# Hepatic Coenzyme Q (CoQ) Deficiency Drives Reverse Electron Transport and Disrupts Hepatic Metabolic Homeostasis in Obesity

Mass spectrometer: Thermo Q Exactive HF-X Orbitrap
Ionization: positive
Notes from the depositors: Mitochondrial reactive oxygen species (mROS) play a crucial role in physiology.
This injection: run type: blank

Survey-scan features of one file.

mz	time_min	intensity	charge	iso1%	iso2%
121.967	3.29	6.1e5	-	-	-
145.986	3.29	3.9e5	-	-	-
141.006	3.29	3.3e5	-	-	-
131.962	3.29	1.9e5	-	-	-
158.997	3.29	1.2e5	-	-	-
226.989	3.29	7.3e4	-	-	-
320.919	3.29	6.6e4	-	-	-
267.886	3.29	5.8e4	-	-	-
280.955	3.29	4.2e4	-	-	-
123.965	3.31	2.7e5	-	-	-
378.961	3.31	6.7e4	-	-	-
255.981	3.31	6.4e4	-	-	-
297.992	3.33	1.8e5	-	-	-
165.052	3.33	1.8e5	-	-	-
344.985	3.36	3.4e5	1	11	-
338.968	3.36	2.3e5	-	-	-
144.983	3.38	8.8e6	-	-	-
146.981	3.38	4.1e6	-	-	-
158.013	3.38	1.3e6	-	-	-
88.077	3.38	2.9e5	-	-	-
97.992	3.38	1.8e5	-	-	-
199.040	3.38	1.7e5	-	-	-
274.976	3.38	5.1e4	-	-	-
105.996	3.38	4.4e4	-	-	-
502.975	3.38	4.2e4	-	-	-
114.092	3.41	2.3e6	-	-	-
133.087	3.41	4.0e5	-	-	-
133.960	3.41	1.1e5	-	-	-
286.943	3.43	1.2e5	-	-	-
420.971	3.48	1.2e5	-	-	-
368.947	3.48	5.8e4	-	-	-
268.999	3.50	2.4e5	-	-	-
100.113	3.50	1.8e5	-	-	-
426.989	3.50	8.2e4	-	-	-
177.113	3.52	1.9e5	-	-	-
187.957	3.52	5.0e4	-	-	-
199.002	3.59	2.3e5	-	-	-
104.993	3.63	1.9e6	-	-	-
121.967	3.66	6.3e5	-	-	-
120.102	3.84	5.8e4	-	-	-
88.077	3.86	3.1e5	-	-	-
138.968	3.88	1.9e5	-	-	-
182.032	3.90	2.1e5	-	-	-
131.962	3.97	1.7e5	-	-	-
177.113	3.99	1.9e5	-	-	-
265.888	4.04	7.5e4	-	-	-
326.936	4.04	6.3e4	-	-	-
194.118	4.10	7.6e4	-	-	-
334.866	4.13	4.4e4	-	-	-
210.899	4.15	1.0e5	-	-	-
189.053	4.19	9.1e4	-	-	-
274.942	4.21	1.7e5	-	-	-
186.009	4.23	9.7e5	1	7	43
276.940	4.23	1.5e5	-	-	-
268.894	4.23	1.2e5	-	-	-
374.858	4.23	4.7e4	-	-	-
162.993	4.23	4.5e4	-	-	-
97.077	4.23	4.4e4	-	-	-
122.082	4.26	6.9e5	1	4	-
88.076	4.26	5.3e5	-	-	-
254.072	4.26	2.3e5	1	15	45
115.095	4.26	1.7e5	-	-	-
177.139	4.26	1.3e5	-	-	-
120.081	4.26	1.2e5	-	-	-
222.113	4.26	9.4e4	-	-	-
240.056	4.26	8.8e4	-	-	-
301.141	4.26	8.6e4	1	19	-
359.125	4.26	6.0e4	-	-	-
168.063	4.26	5.1e4	-	-	-
144.063	4.26	4.6e4	-	-	-
242.054	4.26	4.4e4	-	-	-
151.097	4.28	1.8e6	1	7	-
89.060	4.28	6.8e5	1	5	-
133.086	4.28	6.8e5	1	6	-
100.113	4.28	3.4e5	1	6	-
168.123	4.28	2.6e5	1	9	-
212.150	4.28	1.9e5	1	11	-
274.911	4.28	1.6e5	-	-	-
371.316	4.28	1.4e5	1	24	-
152.071	4.28	9.8e4	-	-	-
104.071	4.28	9.2e4	-	-	-
107.071	4.28	7.6e4	-	-	-
197.127	4.28	6.7e4	-	-	-
123.056	4.28	5.3e4	-	-	-
330.137	4.28	4.8e4	-	-	-
288.088	4.28	4.6e4	-	-	-
402.883	4.28	4.3e4	-	-	-
234.918	4.30	3.2e5	-	-	-
137.108	4.30	3.2e5	1	7	-
177.112	4.30	3.1e5	-	-	-
168.946	4.30	1.6e5	-	-	-
205.087	4.30	1.6e5	-	-	-
393.298	4.30	8.8e4	1	26	-
144.928	4.30	8.1e4	-	-	-
413.267	4.30	7.6e4	1	26	-
192.102	4.30	7.1e4	-	-	-
318.900	4.30	6.7e4	-	-	-
165.139	4.30	5.8e4	1	17	-
194.079	4.30	4.8e4	-	-	-
178.123	4.33	1.4e5	1	14	-
194.118	4.33	8.4e4	-	-	-
340.883	4.33	7.8e4	-	-	-
335.126	4.33	7.6e4	-	-	-
265.116	4.33	7.0e4	-	-	-
129.053	4.33	6.5e4	-	-	-
227.036	4.33	4.7e4	-	-	-
300.127	4.33	4.7e4	-	-	-
158.154	4.37	5.9e4	-	-	-
128.954	4.39	1.5e6	-	-	-
177.139	4.39	1.0e5	-	-	-
173.079	4.48	3.6e6	-	-	-
194.118	4.48	9.4e4	-	-	-
152.949	4.48	6.4e4	-	-	-
118.087	4.50	6.3e4	-	-	-
115.095	4.53	1.7e5	-	-	-
87.092	4.62	2.6e5	-	-	-
122.082	4.64	1.6e6	1	4	-
174.082	4.64	2.5e5	1	12	-
144.063	4.64	2.4e5	1	5	-
104.071	4.64	1.9e5	-	-	-
102.128	4.64	1.7e5	-	-	-
129.103	4.68	6.6e5	1	5	-
73.077	4.72	1.6e6	-	-	-
74.097	4.72	3.6e5	1	4	-
170.129	4.72	9.7e4	-	-	-
90.092	4.77	6.1e4	-	-	-
222.967	4.79	5.2e4	-	-	-
168.150	4.79	4.3e4	-	-	-
156.113	4.83	7.4e4	-	-	-
179.036	4.85	4.9e6	1	4	44
297.202	4.85	9.1e5	1	13	-
267.968	4.85	6.9e5	1	5	79
341.229	4.85	4.2e5	1	13	-
162.009	4.85	4.0e5	1	4	45
253.176	4.85	3.1e5	1	14	-
271.965	4.85	1.2e5	-	-	-
385.255	4.85	1.2e5	-	-	-
120.982	4.85	9.2e4	-	-	-
180.033	4.85	7.8e4	-	-	-
157.029	4.85	6.9e4	-	-	-
138.993	4.85	5.3e4	-	-	-
198.055	4.85	4.6e4	-	-	-
198.989	4.90	2.9e5	-	-	-
250.942	4.90	1.2e5	-	-	-
252.940	4.90	1.0e5	-	-	-
90.527	4.90	4.9e4	-	-	-
121.967	4.95	1.3e5	-	-	-
186.009	4.97	2.1e5	-	-	-
143.995	4.97	1.5e5	-	-	-
268.999	5.01	3.1e5	1	7	-
115.095	5.01	1.5e5	-	-	-
226.988	5.01	9.2e4	-	-	-
386.973	5.01	4.5e4	-	-	-
280.955	5.01	4.2e4	-	-	-
186.996	5.03	7.4e5	-	-	-
199.002	5.03	2.6e5	-	-	-
393.298	5.03	5.1e4	-	-	-
186.009	5.05	2.8e5	-	-	-
388.254	5.17	7.6e5	1	17	2
327.202	5.17	5.7e5	-	-	-
393.210	5.17	2.8e5	1	17	-
432.281	5.17	2.5e5	1	21	-
177.112	5.17	2.3e5	-	-	-
143.995	5.17	2.2e5	-	-	-
104.108	5.17	1.6e5	-	-	-
97.992	5.17	1.6e5	-	-	-
200.997	5.17	1.5e5	-	-	-
365.158	5.17	1.0e5	-	-	-
371.228	5.17	9.7e4	1	15	-
437.236	5.17	8.1e4	1	25	-
462.959	5.17	7.7e4	-	-	-
124.087	5.17	7.0e4	-	-	-
305.157	5.19	3.3e6	1	13	1
344.228	5.19	1.8e6	1	15	1
262.982	5.19	1.7e6	-	-	-
349.184	5.19	9.6e5	1	15	-
222.005	5.19	4.3e5	-	-	-
233.079	5.19	2.7e5	-	-	-
302.974	5.19	2.5e5	1	11	53
321.131	5.19	1.7e5	1	14	10
286.943	5.19	1.4e5	-	-	-
476.307	5.19	7.3e4	1	30	-
338.946	5.19	6.7e4	-	-	-
288.916	5.19	4.2e4	-	-	-
261.131	5.21	7.8e6	1	11	1
181.029	5.21	4.3e6	-	-	-
180.979	5.21	2.1e6	1	5	1
256.965	5.21	2.2e5	1	7	-
420.971	5.21	1.3e5	-	-	-
380.956	5.21	1.3e5	1	13	-
185.022	5.21	1.1e5	-	-	-
154.005	5.21	6.8e4	-	-	-
502.974	5.21	4.2e4	-	-	-
217.105	5.23	1.1e7	1	9	1
140.002	5.23	9.8e6	-	-	-
104.993	5.23	2.1e6	1	3	-
198.989	5.23	4.1e5	-	-	-
344.985	5.23	3.6e5	1	9	-
220.971	5.23	3.1e5	-	-	-
277.105	5.23	3.0e5	1	11	12
